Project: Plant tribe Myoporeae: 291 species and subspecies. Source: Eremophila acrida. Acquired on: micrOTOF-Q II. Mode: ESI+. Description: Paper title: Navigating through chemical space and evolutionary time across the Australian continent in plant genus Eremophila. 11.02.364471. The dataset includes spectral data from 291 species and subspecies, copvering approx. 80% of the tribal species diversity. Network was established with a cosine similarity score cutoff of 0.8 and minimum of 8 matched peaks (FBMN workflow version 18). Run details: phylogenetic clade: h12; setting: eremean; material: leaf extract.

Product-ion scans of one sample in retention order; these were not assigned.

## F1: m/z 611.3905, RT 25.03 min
74.1089 -> 11
203.1677 -> 11
259.1924 -> 13
318.2313 -> 10
323.2001 -> 72
324.2012 -> 17
336.1824 -> 10
383.2151 -> 96
384.2160 -> 26
551.4034 -> 100
552.4075 -> 33
553.4173 -> 14
609.4565 -> 14

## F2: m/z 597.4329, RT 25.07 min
81.0694 -> 5
121.1040 -> 6
145.1017 -> 5
149.1219 -> 6
163.1462 -> 5
205.1974 -> 21
255.2068 -> 7
283.2091 -> 6
341.2036 -> 33
342.2017 -> 11
369.1920 -> 13
369.2397 -> 5
530.5000 -> 5
579.4407 -> 9
595.4332 -> 7
597.4408 -> 100

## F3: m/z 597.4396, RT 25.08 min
203.2093 -> 6
205.1932 -> 11
220.0949 -> 5
255.2145 -> 6
301.2165 -> 7
319.2159 -> 5
341.2143 -> 38
342.2045 -> 14
369.2125 -> 14
579.4402 -> 6
580.4180 -> 5
581.5467 -> 7
597.4474 -> 100

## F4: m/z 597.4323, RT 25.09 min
93.0703 -> 12
183.1322 -> 12
190.0862 -> 16
205.1969 -> 37
301.2027 -> 16
341.2063 -> 100
341.2906 -> 17
579.4302 -> 19
580.4300 -> 15
595.4655 -> 13

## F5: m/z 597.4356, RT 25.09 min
113.1037 -> 5
173.1282 -> 5
203.1758 -> 6
205.1946 -> 15
233.1426 -> 5
245.1523 -> 5
341.2120 -> 45
342.2127 -> 14
579.4389 -> 11
580.5030 -> 5
597.4431 -> 100

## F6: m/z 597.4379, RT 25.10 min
123.1396 -> 7
205.1933 -> 16
255.2195 -> 5
301.2136 -> 6
341.2040 -> 43
342.2184 -> 10
579.4176 -> 9
580.5379 -> 5
597.4410 -> 100

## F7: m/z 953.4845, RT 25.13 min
446.2806 -> 96
593.2767 -> 91
893.4806 -> 85
894.6226 -> 95
895.4872 -> 100
935.1334 -> 76
937.5414 -> 68

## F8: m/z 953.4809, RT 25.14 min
592.2573 -> 48
593.2450 -> 88
893.4954 -> 50
915.7890 -> 79
921.4657 -> 100

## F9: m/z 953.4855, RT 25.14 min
533.2578 -> 64
535.2491 -> 47
593.2853 -> 63
893.4711 -> 79
894.4820 -> 46
894.5548 -> 80
921.4616 -> 100
922.4266 -> 48

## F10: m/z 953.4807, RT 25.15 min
592.4554 -> 70
593.2844 -> 100
893.4906 -> 89
893.5712 -> 76
921.4644 -> 91

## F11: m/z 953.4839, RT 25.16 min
592.2266 -> 64
593.2761 -> 91
861.4009 -> 54
893.5117 -> 100

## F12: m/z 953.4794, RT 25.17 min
301.2432 -> 58
350.2887 -> 69
593.2828 -> 60
893.5114 -> 100

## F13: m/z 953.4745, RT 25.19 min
393.2416 -> 61
595.2790 -> 96
893.4798 -> 72
894.6443 -> 67
921.4951 -> 100

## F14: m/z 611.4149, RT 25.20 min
133.0919 -> 7
165.0801 -> 9
323.1927 -> 10
383.2232 -> 10
439.3425 -> 9
551.4050 -> 100
551.5813 -> 7
552.4128 -> 38

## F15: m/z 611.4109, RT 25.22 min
271.1930 -> 3
323.1976 -> 6
383.2388 -> 5
551.4039 -> 100
551.5873 -> 7
552.4084 -> 36
552.4922 -> 12
553.4173 -> 9

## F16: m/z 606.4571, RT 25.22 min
81.0680 -> 26
93.0678 -> 13
95.0850 -> 15
105.0683 -> 11
107.0833 -> 16
109.1029 -> 17
119.0839 -> 16
121.1017 -> 24
123.1177 -> 13
133.1019 -> 11
135.1143 -> 11
139.0752 -> 16
143.0834 -> 8
145.0999 -> 9
147.1179 -> 11
149.1322 -> 10
151.0735 -> 8
159.1154 -> 25
161.1362 -> 25
163.1477 -> 12
165.0917 -> 10
173.1345 -> 7
175.1463 -> 7
191.1411 -> 8
199.1466 -> 12
205.1190 -> 7
219.1367 -> 14
227.1433 -> 8
245.1487 -> 22
255.2083 -> 100
256.2151 -> 28
267.2133 -> 11
283.2030 -> 34
284.2032 -> 9
301.2159 -> 52
302.2288 -> 8

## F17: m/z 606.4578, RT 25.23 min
81.0706 -> 16
93.0689 -> 14
95.0848 -> 27
105.0694 -> 19
107.0846 -> 14
109.1014 -> 18
119.0833 -> 19
121.1006 -> 28
123.1157 -> 21
125.0572 -> 10
133.1041 -> 11
135.1196 -> 14
145.1013 -> 18
149.1290 -> 17
157.0997 -> 12
159.1192 -> 22
161.1342 -> 25
163.1479 -> 25
165.0925 -> 9
177.0965 -> 9
185.1328 -> 12
191.1045 -> 8
199.1488 -> 19
205.1219 -> 9
215.1855 -> 8
219.1378 -> 8
231.1432 -> 9
233.1513 -> 8
245.1482 -> 12
255.2100 -> 100
256.2150 -> 21
273.2273 -> 8
283.2053 -> 41
284.2117 -> 11
301.2170 -> 64
302.2129 -> 16

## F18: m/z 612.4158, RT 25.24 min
323.1950 -> 6
383.2095 -> 5
551.4066 -> 100
552.4087 -> 56
553.4054 -> 9

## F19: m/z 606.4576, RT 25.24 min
81.0697 -> 35
83.0840 -> 8
93.0698 -> 11
95.0841 -> 16
107.0851 -> 16
109.1033 -> 18
119.0860 -> 23
121.1031 -> 18
123.1162 -> 11
133.1007 -> 16
135.1178 -> 13
139.0786 -> 8
145.0999 -> 18
147.1144 -> 13
149.1320 -> 15
151.0711 -> 11
157.1026 -> 9
159.1155 -> 31
160.1221 -> 10
161.1320 -> 25
163.1469 -> 17
173.1357 -> 9
185.1304 -> 11
199.1470 -> 22
219.1351 -> 11
227.1477 -> 8
231.1383 -> 11
233.1552 -> 13
245.1515 -> 15
255.2119 -> 100
256.2093 -> 22
265.1903 -> 9
283.2065 -> 36
284.2123 -> 10
301.2173 -> 59
302.2178 -> 10

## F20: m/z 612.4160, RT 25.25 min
323.2028 -> 7
383.2252 -> 6
409.9407 -> 3
551.4077 -> 100
552.4109 -> 42
553.3478 -> 3
553.4061 -> 10
610.4343 -> 3

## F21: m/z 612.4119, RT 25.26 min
151.1369 -> 3
323.1943 -> 7
324.1908 -> 3
383.2185 -> 4
383.3128 -> 3
384.2216 -> 4
415.2746 -> 3
550.7812 -> 3
551.4031 -> 100
552.4095 -> 46
552.5352 -> 5
553.4090 -> 7

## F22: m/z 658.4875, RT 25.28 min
81.0695 -> 25
95.0843 -> 18
107.0872 -> 11
109.1019 -> 18
119.0858 -> 28
121.0999 -> 17
123.1183 -> 15
133.1049 -> 12
135.1212 -> 11
136.1355 -> 9
137.1322 -> 9
145.0998 -> 12
149.0621 -> 7
149.1316 -> 12
157.1076 -> 9
159.1168 -> 24
161.1338 -> 17
163.1459 -> 20
165.0900 -> 19
173.1270 -> 10
185.1323 -> 8
199.1566 -> 13
205.1242 -> 12
207.1342 -> 11
213.1268 -> 8
219.1393 -> 10
231.1360 -> 14
233.1504 -> 10
245.1533 -> 17
255.2119 -> 100
256.2121 -> 22
283.2033 -> 25
301.2154 -> 88
302.2168 -> 19
317.2477 -> 7
363.2467 -> 9

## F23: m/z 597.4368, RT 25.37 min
109.1048 -> 72
123.1117 -> 63
131.1187 -> 40
135.0808 -> 44
135.1116 -> 78
147.1162 -> 89
219.1303 -> 44
255.2086 -> 82
283.2054 -> 60
283.2816 -> 37
301.2140 -> 73
301.3510 -> 53
341.2025 -> 86
579.4414 -> 100

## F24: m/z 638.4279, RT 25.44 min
111.0933 -> 18
157.1075 -> 19
203.1370 -> 14
203.1684 -> 16
323.1978 -> 36
324.1930 -> 25
383.2173 -> 63
384.2203 -> 24
384.3334 -> 15
523.4286 -> 14
577.4269 -> 100
578.4266 -> 65
578.6406 -> 23

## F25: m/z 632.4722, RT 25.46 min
67.0547 -> 10
81.0687 -> 25
83.0830 -> 9
93.0723 -> 8
95.0851 -> 23
107.0867 -> 20
107.1448 -> 9
109.0975 -> 18
119.0868 -> 18
123.1206 -> 12
133.0992 -> 16
139.1237 -> 8
147.1183 -> 12
149.1330 -> 12
157.1044 -> 12
159.1179 -> 12
161.1311 -> 33
163.1470 -> 26
165.0895 -> 17
173.1270 -> 8
177.0906 -> 8
185.1292 -> 11
191.1048 -> 10
199.1464 -> 27
207.1359 -> 9
213.1568 -> 12
227.1651 -> 11
231.1394 -> 11
233.1513 -> 15
245.1542 -> 34
255.2112 -> 100
256.2193 -> 18
283.2073 -> 21
284.2101 -> 13
301.2130 -> 89
302.2173 -> 28

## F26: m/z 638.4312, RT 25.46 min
105.0830 -> 12
124.1301 -> 11
157.1035 -> 19
323.1981 -> 46
324.2009 -> 19
345.1993 -> 12
383.2180 -> 100
577.4283 -> 78
578.4308 -> 37

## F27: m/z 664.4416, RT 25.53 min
467.3466 -> 10
603.4396 -> 100
603.6255 -> 12
604.4303 -> 44
605.4381 -> 14

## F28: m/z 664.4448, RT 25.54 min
114.1428 -> 7
323.1920 -> 10
349.2500 -> 9
383.3920 -> 8
603.4421 -> 100
604.4296 -> 38

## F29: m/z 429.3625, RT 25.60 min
83.9603 -> 5
85.1028 -> 5
123.1338 -> 6
149.0938 -> 11
159.1242 -> 5
163.1162 -> 10
165.0892 -> 100
165.1658 -> 8
166.0969 -> 7
175.1072 -> 7
177.1233 -> 5
189.1103 -> 5
191.1078 -> 10
205.1257 -> 11
217.1457 -> 7
219.1371 -> 9
233.1743 -> 8
247.1748 -> 5
303.2371 -> 7
373.3192 -> 5
401.3321 -> 6

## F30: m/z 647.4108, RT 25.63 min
133.1152 -> 5
135.1137 -> 6
149.0977 -> 5
277.2676 -> 5
299.1938 -> 4
323.1969 -> 6
383.2198 -> 21
384.2195 -> 10
443.2360 -> 100
443.4958 -> 5
444.2415 -> 25
445.2481 -> 11

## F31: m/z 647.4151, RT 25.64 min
255.2175 -> 5
383.2141 -> 31
384.2260 -> 9
443.2422 -> 100
443.4466 -> 4
444.2456 -> 31
445.2415 -> 9

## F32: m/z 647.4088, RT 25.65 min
135.1206 -> 3
145.1175 -> 4
185.2257 -> 4
247.0767 -> 4
253.1909 -> 4
277.2171 -> 4
277.7096 -> 4
315.1731 -> 4
323.1962 -> 4
358.1219 -> 3
383.2152 -> 39
383.3366 -> 6
384.2250 -> 13
443.2387 -> 100
444.2384 -> 35
445.2383 -> 6
447.2124 -> 4
554.5148 -> 4
608.2424 -> 3
629.9904 -> 5

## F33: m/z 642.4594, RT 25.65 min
81.0671 -> 7
95.0829 -> 13
109.0995 -> 11
119.0876 -> 10
121.0992 -> 11
133.1030 -> 7
139.0745 -> 7
147.0726 -> 6
147.1127 -> 10
149.1332 -> 10
151.1446 -> 7
155.1074 -> 6
161.1368 -> 15
163.1467 -> 6
191.1414 -> 8
199.1546 -> 7
205.1948 -> 100
206.1943 -> 15
227.2248 -> 6
233.1626 -> 7
255.2104 -> 29
256.2145 -> 9
257.2145 -> 5
265.2310 -> 5
273.2123 -> 5
274.2126 -> 7
283.2072 -> 24
284.1962 -> 8
301.2159 -> 71
301.3310 -> 5
302.2065 -> 11
302.2463 -> 7
349.2829 -> 6

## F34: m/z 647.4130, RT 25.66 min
301.2148 -> 3
383.2188 -> 49
384.2285 -> 11
415.7686 -> 4
443.2405 -> 100
444.2466 -> 31
444.3709 -> 3
445.2380 -> 4
647.4179 -> 11

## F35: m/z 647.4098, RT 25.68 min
163.1371 -> 3
301.2230 -> 3
323.1965 -> 4
383.2193 -> 39
384.2238 -> 11
443.2371 -> 100
444.2443 -> 31
445.2470 -> 10

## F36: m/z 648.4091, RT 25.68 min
131.0827 -> 3
145.1014 -> 3
223.1301 -> 3
228.1779 -> 3
255.1954 -> 3
339.2957 -> 4
383.2176 -> 32
383.3136 -> 3
384.2181 -> 11
443.2384 -> 100
443.4530 -> 3
444.2468 -> 30
445.2401 -> 9
648.4185 -> 4

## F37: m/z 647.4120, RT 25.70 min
121.0935 -> 6
147.1131 -> 4
383.2159 -> 39
384.2183 -> 8
443.2367 -> 100
444.2358 -> 29
445.2489 -> 8

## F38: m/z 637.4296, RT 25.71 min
239.2387 -> 4
323.1992 -> 6
383.2133 -> 15
577.4283 -> 60
578.4266 -> 24
579.4293 -> 10
637.4386 -> 100

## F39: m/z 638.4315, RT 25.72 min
89.0610 -> 7
163.1113 -> 6
205.1841 -> 13
225.1498 -> 7
265.1947 -> 10
323.1978 -> 8
383.2191 -> 35
384.2256 -> 7
410.4078 -> 6
577.4241 -> 100
577.6441 -> 6
578.4194 -> 61
579.4299 -> 19
590.9837 -> 7

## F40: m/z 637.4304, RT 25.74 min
96.0862 -> 8
143.0885 -> 4
323.1931 -> 6
323.2757 -> 5
369.2110 -> 5
383.2155 -> 29
384.2184 -> 5
441.3469 -> 6
465.3565 -> 5
577.4205 -> 100
578.4229 -> 34
579.4352 -> 5
